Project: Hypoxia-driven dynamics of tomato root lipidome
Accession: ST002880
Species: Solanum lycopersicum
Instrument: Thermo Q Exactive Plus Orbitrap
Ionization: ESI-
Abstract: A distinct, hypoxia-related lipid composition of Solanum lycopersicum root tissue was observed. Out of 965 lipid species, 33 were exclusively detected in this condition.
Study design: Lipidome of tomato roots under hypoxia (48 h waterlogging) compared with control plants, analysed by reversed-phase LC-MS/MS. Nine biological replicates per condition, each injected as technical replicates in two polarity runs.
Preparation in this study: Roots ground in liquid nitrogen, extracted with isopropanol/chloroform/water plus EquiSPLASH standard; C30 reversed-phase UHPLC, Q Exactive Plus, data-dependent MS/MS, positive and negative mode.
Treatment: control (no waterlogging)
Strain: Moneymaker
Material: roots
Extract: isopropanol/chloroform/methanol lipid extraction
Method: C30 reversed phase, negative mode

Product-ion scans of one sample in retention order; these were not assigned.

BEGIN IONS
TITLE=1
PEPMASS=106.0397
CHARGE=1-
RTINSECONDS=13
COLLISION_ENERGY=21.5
70.9282 100
106.0396 36
76.8404 21
73.8573 21
87.4486 21
77.4958 21
91.5883 20
98.8656 19
59.7226 18
END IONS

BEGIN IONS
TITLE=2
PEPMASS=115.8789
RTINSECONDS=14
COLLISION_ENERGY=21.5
99.9243 100
70.5924 10
END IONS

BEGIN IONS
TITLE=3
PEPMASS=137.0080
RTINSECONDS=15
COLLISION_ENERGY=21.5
93.0332 100
71.0802 44
108.0201 16
118.9225 16
END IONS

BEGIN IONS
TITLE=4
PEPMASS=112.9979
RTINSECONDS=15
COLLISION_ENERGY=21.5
68.9943 100
END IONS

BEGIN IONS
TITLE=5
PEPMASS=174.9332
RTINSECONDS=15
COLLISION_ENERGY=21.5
146.9601 100
117.9272 4
100.9244 3
116.9195 3
118.9651 3
70.8898 3
116.9275 1
END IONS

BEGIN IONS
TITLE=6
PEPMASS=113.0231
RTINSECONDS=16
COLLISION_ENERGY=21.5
68.9943 100
END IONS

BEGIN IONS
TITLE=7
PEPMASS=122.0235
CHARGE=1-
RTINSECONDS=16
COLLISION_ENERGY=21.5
122.0234 100
70.6134 59
70.6176 33
94.0283 23
74.6639 14
94.5911 13
59.5907 12
END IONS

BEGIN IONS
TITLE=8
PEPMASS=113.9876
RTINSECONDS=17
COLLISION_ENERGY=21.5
69.9976 100
68.9942 95
97.9298 63
113.9875 15
END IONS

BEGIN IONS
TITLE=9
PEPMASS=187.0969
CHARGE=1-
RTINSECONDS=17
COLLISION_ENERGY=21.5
187.0969 100
125.0959 50
159.8929 15
158.8928 15
70.9428 13
99.9243 12
113.9249 12
143.8979 8
115.9196 8
98.9377 7
116.9274 7
142.8972 6
142.9126 5
142.9278 5
END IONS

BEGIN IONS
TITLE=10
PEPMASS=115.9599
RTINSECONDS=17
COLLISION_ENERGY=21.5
99.9244 100
70.6163 12
END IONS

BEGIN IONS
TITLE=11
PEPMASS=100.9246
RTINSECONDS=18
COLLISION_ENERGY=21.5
100.9245 100
91.9380 1
85.9634 1
END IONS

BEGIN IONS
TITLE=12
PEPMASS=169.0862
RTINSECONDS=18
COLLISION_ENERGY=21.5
125.0961 100
169.0856 44
70.9955 43
134.8935 38
97.0639 10
95.9300 10
88.9004 9
76.9049 8
END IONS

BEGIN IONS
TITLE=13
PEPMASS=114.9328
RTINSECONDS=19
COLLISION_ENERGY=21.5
114.9328 100
99.9243 65
70.0868 15
97.9299 9
68.9943 6
53.9131 1
END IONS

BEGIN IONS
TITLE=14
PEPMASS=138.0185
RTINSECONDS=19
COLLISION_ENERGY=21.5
138.0184 100
108.0202 9
118.9231 7
81.0976 5
126.9300 4
END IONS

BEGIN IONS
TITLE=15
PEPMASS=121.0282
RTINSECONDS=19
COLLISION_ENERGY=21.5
121.0283 100
100.9244 6
94.0285 5
END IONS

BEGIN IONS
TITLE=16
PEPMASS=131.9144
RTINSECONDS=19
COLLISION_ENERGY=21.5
115.9194 100
99.9244 19
100.9321 5
116.9274 1
END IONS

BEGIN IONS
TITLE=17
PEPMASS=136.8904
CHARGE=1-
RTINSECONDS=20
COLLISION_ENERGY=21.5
136.8905 100
93.0332 21
96.8801 2
123.0721 2
89.9673 2
END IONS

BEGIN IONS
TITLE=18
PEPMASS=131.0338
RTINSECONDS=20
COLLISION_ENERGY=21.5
113.9249 100
99.9243 78
87.0435 38
131.0335 22
85.0644 9
79.0287 6
END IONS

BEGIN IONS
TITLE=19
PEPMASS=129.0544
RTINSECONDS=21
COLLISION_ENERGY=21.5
84.9837 100
99.9242 45
85.0278 17
END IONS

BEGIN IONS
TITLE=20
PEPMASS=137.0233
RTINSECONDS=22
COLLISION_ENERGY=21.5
93.0332 100
137.0231 100
99.9243 14
END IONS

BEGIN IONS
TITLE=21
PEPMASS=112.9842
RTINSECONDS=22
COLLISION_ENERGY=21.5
68.9943 100
112.9842 10
END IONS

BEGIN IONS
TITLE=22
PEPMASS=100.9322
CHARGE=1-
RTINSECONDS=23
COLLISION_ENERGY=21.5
100.9321 100
95.0612 1
END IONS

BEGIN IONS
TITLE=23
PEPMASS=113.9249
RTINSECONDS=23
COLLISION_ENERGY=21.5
113.9249 100
68.9943 21
69.9976 15
97.9297 11
87.0768 1
72.8913 1
50.8972 1
END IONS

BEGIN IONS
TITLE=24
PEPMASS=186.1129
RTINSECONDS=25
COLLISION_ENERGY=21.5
186.1125 100
125.0958 56
158.8919 18
142.8971 8
99.9242 8
141.9024 8
127.8879 5
END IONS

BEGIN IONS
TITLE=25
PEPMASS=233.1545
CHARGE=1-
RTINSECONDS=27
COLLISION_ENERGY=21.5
233.1544 100
83.0487 2
186.9455 1
221.8340 1
END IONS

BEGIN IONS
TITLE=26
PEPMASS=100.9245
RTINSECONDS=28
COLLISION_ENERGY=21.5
100.9245 100
70.9275 4
END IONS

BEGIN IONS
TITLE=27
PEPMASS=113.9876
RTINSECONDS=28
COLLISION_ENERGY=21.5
68.9942 100
69.9976 81
97.9298 60
113.9879 20
53.0344 7
END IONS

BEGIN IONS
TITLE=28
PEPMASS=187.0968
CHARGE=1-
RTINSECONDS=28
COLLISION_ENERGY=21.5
187.0968 100
125.0959 51
159.8930 17
158.8920 17
70.9444 15
113.9249 13
143.8978 10
99.9243 9
142.8972 8
115.9195 6
142.9131 5
98.9377 5
116.9270 4
97.9295 3
END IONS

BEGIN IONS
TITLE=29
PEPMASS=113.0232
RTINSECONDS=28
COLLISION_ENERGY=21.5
68.9942 100
70.6148 1
END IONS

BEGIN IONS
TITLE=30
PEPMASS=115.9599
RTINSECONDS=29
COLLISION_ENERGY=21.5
99.9243 100
115.9623 4
END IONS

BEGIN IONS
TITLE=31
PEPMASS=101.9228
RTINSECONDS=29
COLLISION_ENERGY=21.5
99.9244 100
101.9227 33
83.9294 1
END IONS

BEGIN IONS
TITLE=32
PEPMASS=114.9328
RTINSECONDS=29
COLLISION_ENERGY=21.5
114.9327 100
99.9243 71
70.0862 17
97.9303 8
68.9942 8
END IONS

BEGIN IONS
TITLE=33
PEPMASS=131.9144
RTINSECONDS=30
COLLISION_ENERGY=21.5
115.9194 100
99.9243 16
100.9321 4
65.9371 1
127.1270 1
END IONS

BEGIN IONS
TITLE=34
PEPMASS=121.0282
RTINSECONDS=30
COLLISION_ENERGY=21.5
121.0282 100
100.9248 10
94.0285 8
53.0007 6
END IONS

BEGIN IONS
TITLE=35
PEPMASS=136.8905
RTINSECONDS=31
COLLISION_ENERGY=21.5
136.8906 100
93.0330 19
105.8595 3
END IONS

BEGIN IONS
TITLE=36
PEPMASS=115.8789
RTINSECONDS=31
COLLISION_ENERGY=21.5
99.9244 100
70.9608 11
115.8816 5
END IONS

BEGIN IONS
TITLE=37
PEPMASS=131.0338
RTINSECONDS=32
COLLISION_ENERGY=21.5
113.9249 100
99.9244 95
87.0437 37
131.0337 13
85.0646 9
END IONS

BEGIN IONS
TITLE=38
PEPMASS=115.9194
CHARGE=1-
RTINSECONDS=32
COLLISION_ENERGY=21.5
115.9194 100
99.9243 11
END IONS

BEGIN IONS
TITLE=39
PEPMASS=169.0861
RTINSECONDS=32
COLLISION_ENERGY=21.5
125.0959 100
169.0862 47
125.0597 12
97.0647 11
134.8932 11
106.0790 8
78.9666 8
END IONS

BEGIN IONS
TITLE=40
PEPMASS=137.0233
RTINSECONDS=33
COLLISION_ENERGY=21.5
137.0232 100
93.0332 77
118.9223 18
66.0175 18
END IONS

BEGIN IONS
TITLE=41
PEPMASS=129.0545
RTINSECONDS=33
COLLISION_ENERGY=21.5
84.9836 100
99.9244 24
85.0280 13
116.9275 11
115.9195 10
129.0543 10
102.8622 7
END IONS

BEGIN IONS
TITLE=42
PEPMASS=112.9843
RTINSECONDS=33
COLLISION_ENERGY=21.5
68.9942 100
112.9842 10
70.5535 1
END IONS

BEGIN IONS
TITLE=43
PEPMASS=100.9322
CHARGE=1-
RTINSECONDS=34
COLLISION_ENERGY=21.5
100.9321 100
71.0097 3
83.9294 1
END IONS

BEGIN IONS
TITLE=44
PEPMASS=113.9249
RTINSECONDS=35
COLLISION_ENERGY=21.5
113.9249 100
68.9942 15
97.9299 13
69.9976 12
106.8784 1
END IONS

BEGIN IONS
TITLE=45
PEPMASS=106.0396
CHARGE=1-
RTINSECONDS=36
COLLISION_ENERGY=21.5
89.9241 100
76.8832 53
106.0394 49
END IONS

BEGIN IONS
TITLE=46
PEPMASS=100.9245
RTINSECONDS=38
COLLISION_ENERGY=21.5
100.9321 100
100.9245 68
99.9243 45
100.8986 1
100.9607 1
101.0232 1
END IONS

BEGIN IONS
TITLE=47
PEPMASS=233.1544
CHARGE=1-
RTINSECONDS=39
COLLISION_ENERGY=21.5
233.1543 100
83.0485 2
188.9421 1
120.0236 1
END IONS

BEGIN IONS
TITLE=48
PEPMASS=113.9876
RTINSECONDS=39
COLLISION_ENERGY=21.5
97.9299 100
69.9976 93
68.9942 87
113.9876 10
END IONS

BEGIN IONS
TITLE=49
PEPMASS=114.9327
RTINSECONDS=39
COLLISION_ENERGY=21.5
114.9328 100
99.9243 64
97.9300 9
68.9942 5
98.8989 1
END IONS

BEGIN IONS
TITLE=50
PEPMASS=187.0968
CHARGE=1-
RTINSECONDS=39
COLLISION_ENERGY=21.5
187.0969 100
125.0959 40
159.8929 14
113.9248 14
70.9458 13
158.8919 12
99.9243 8
142.8969 8
116.9269 7
143.8973 6
98.9376 5
142.9274 4
143.1065 4
142.9134 3
END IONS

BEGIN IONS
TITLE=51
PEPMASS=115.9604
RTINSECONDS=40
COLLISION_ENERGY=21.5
99.9243 100
END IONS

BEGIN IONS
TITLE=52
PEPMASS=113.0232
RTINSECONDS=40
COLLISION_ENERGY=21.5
68.9942 100
70.6153 1
END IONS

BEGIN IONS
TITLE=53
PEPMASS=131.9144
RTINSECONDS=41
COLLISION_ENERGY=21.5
115.9193 100
99.9244 15
100.9324 6
END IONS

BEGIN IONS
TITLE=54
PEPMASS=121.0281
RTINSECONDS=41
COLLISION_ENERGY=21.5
121.0281 100
70.6136 26
100.9247 6
99.5697 6
69.6451 5
65.2458 5
END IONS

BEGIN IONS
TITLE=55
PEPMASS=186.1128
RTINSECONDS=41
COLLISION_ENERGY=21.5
186.1125 100
125.0958 71
142.8967 16
158.8926 12
99.9242 7
END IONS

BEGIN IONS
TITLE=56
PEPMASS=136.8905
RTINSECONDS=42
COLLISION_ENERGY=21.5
136.8906 100
93.0331 36
50.0176 4
END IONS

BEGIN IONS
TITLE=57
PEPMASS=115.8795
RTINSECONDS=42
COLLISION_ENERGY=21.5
99.9243 100
END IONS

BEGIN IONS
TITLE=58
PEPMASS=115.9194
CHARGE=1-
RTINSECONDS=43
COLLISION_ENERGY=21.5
115.9194 100
99.9243 12
70.3952 1
END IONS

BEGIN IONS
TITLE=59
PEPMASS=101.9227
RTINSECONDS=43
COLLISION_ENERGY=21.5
99.9243 100
101.9227 32
83.9294 2
END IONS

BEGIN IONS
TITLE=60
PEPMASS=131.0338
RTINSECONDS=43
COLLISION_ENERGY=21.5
113.9249 100
99.9243 74
87.0436 36
131.0338 15
98.9379 11
65.0790 7
85.0276 6
END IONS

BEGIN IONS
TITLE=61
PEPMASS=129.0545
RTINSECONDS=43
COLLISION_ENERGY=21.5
84.9836 100
99.9245 56
85.0280 18
115.9192 13
103.9565 11
116.9262 11
END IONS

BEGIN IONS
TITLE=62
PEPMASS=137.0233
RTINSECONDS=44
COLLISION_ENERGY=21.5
137.0232 100
93.0331 94
71.0463 87
71.0434 22
118.9228 19
131.1527 18
58.0757 16
61.0823 16
116.8468 15
END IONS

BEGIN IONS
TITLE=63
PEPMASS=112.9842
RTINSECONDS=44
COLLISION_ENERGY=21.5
68.9942 100
112.9842 8
END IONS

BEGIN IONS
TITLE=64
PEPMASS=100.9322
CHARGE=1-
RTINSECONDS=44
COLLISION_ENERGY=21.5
100.9321 100
71.0085 2
71.0128 1
83.9294 1
END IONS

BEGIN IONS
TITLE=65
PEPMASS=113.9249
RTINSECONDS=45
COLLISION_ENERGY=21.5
113.9249 100
97.9299 12
68.9942 11
69.9976 9
END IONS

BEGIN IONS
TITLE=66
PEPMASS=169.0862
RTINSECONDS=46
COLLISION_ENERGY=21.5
125.0958 100
169.0856 27
125.0600 14
56.9764 11
71.8900 10
END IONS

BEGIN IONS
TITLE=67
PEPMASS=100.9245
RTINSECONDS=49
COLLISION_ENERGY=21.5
100.9322 100
100.9246 64
99.9244 45
100.9029 1
100.8970 1
100.9640 1
END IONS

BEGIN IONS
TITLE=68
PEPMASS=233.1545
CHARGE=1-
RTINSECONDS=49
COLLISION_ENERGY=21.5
233.1543 100
205.0437 4
129.0179 3
164.9258 2
83.0487 2
188.9422 2
177.0483 1
99.0073 1
111.0073 1
129.8663 1
114.1069 1
177.9609 1
221.0441 1
115.0028 1
END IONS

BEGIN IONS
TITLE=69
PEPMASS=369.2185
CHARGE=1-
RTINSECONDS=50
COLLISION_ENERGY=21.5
295.1821 100
97.0372 56
201.2048 54
64.0881 54
54.9882 53
END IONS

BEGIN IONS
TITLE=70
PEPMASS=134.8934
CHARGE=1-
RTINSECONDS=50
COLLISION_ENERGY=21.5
134.8935 100
99.9242 1
117.9175 1
END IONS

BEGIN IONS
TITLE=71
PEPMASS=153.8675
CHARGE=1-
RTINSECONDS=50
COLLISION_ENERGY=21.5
153.8676 100
94.9236 16
96.9205 6
96.9587 3
126.9028 1
79.8683 1
74.0862 1
107.9226 1
END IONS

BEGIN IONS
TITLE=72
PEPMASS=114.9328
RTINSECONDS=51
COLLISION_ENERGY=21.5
114.9328 100
99.9243 100
71.0123 13
68.9942 11
97.9299 10
71.0487 9
102.9872 5
98.0370 3
50.9150 3
END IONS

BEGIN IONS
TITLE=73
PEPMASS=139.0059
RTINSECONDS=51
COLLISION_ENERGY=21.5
96.9586 100
139.0059 97
69.9037 4
END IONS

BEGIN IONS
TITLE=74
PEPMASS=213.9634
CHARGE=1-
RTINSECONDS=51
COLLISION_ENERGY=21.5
213.9633 100
134.0056 4
150.0008 2
END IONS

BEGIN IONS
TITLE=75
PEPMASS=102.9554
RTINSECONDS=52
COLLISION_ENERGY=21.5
102.9554 100
74.9604 95
70.0194 44
70.0237 23
57.0330 22
92.9320 7
53.0136 7
END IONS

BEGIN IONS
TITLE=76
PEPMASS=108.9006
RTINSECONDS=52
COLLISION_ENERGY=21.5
108.9006 100
95.0430 1
50.9563 1
END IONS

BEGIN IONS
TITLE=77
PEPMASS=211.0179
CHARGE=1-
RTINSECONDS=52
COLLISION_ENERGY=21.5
211.0178 100
131.0602 5
92.9266 5
94.9236 5
END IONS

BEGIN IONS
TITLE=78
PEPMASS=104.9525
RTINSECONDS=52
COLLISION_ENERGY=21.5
104.9524 100
76.9574 80
76.9615 12
END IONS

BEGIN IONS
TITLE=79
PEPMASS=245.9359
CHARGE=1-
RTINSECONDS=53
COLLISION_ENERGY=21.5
165.9780 100
245.9357 18
94.9235 2
102.9552 1
119.9455 1
END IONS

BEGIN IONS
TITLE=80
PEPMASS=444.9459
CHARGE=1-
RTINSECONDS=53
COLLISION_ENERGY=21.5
444.9456 100
118.9931 1
407.1637 1
92.9266 1
END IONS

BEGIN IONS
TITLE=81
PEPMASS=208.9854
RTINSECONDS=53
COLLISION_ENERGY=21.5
92.9266 100
208.9851 37
173.0083 15
142.9975 15
111.0073 6
165.0909 6
140.9171 5
163.0198 5
141.0014 4
150.8853 3
149.0227 2
121.0284 2
153.0314 2
137.0228 2
END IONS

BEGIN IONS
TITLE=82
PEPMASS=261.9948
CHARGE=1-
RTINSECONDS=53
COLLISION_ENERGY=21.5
261.9946 100
149.9358 2
188.1006 1
94.9236 1
163.0327 1
135.0439 1
193.9259 1
102.9554 1
147.9199 1
126.0994 1
187.0971 1
END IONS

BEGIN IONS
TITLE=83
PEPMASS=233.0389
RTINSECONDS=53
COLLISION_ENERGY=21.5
205.0435 100
129.0181 60
233.0386 43
99.0073 36
111.0074 26
177.0482 25
57.0331 18
145.0131 16
115.0023 15
85.0280 14
103.0387 13
72.9916 11
83.0123 10
71.0123 8
END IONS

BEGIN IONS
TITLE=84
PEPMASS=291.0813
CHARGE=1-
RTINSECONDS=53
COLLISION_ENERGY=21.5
163.0325 100
291.0831 17
219.0957 17
247.0912 13
149.0598 9
94.9236 6
245.9633 5
80.9637 3
96.9207 3
247.1291 2
273.1113 1
233.0004 1
148.9484 1
154.8796 1
END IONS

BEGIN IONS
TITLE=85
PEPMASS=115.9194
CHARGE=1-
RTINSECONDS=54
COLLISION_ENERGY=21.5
115.9194 100
99.9243 11
70.3970 2
END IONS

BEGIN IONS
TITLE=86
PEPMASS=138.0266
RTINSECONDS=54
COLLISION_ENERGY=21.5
96.9586 100
138.0267 21
94.0365 18
93.0331 4
110.9247 1
69.9971 1
END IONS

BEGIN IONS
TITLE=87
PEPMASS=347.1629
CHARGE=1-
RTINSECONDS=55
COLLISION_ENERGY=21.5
112.9843 100
301.1658 51
163.0325 25
94.9237 18
102.9554 11
92.9265 9
210.8419 8
104.9525 7
68.9942 5
173.0811 5
283.1542 5
80.9638 4
113.0228 4
110.8978 3
END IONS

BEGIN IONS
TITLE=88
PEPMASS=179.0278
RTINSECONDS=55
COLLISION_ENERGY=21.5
179.0275 100
134.8740 90
146.0476 11
110.9744 9
162.0247 7
94.9236 6
59.0124 4
71.0123 3
89.0230 3
145.0394 2
135.0442 2
69.9288 2
131.0599 2
147.0546 1
END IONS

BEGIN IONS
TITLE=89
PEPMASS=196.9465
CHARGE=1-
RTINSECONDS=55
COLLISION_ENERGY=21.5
112.9843 100
139.0059 46
153.0911 11
61.9869 7
165.0184 7
137.0232 4
134.0060 4
57.9742 4
128.9582 2
125.0957 2
109.0647 2
97.0281 2
179.0705 1
139.0388 1
END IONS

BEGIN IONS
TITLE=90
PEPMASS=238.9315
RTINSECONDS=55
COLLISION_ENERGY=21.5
102.9554 100
94.9236 13
112.9843 8
195.1384 6
96.9207 5
195.1018 3
170.9436 3
203.0922 2
151.1121 2
194.9194 2
92.9269 1
165.0130 1
83.0124 1
170.8326 1
END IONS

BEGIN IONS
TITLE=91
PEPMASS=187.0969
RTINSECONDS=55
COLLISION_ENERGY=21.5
187.0968 100
143.0491 53
102.9554 38
125.0959 38
142.8640 18
110.8977 11
129.0544 8
110.9745 5
112.8952 5
59.0124 4
169.0861 3
71.0124 2
144.0528 2
143.1066 2
END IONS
